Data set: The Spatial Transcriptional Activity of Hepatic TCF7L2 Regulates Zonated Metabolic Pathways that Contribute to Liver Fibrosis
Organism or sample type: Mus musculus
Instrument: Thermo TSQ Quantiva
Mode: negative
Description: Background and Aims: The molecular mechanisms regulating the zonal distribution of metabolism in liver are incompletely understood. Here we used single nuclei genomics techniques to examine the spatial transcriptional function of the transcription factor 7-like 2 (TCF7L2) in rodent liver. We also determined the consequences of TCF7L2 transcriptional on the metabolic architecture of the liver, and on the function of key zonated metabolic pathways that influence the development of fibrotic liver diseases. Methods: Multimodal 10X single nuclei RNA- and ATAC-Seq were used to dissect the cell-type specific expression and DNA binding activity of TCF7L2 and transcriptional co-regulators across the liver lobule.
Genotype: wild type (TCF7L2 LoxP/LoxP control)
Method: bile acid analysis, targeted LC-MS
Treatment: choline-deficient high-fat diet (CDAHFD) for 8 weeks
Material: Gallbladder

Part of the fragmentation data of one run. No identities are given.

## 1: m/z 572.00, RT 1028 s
| m/z | rel. int. |
|---|---|
| 572.000 | 100 |

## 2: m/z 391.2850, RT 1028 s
| m/z | rel. int. |
|---|---|
| 391.285 | 100 |

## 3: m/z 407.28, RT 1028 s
| m/z | rel. int. |
|---|---|
| 407.280 | 100 |

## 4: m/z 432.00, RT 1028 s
| m/z | rel. int. |
|---|---|
| 432.000 | 100 |

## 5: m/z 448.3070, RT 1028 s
| m/z | rel. int. |
|---|---|
| 448.307 | 100 |

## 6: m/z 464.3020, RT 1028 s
| m/z | rel. int. |
|---|---|
| 464.302 | 100 |

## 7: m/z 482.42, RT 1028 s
| m/z | rel. int. |
|---|---|
| 482.420 | 100 |

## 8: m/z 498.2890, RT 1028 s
| m/z | rel. int. |
|---|---|
| 498.289 | 100 |

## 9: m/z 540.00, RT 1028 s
| m/z | rel. int. |
|---|---|
| 540.000 | 100 |

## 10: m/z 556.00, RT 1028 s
| m/z | rel. int. |
|---|---|
| 556.000 | 100 |

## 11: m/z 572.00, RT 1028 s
| m/z | rel. int. |
|---|---|
| 572.000 | 100 |

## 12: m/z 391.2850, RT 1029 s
| m/z | rel. int. |
|---|---|
| 391.285 | 100 |
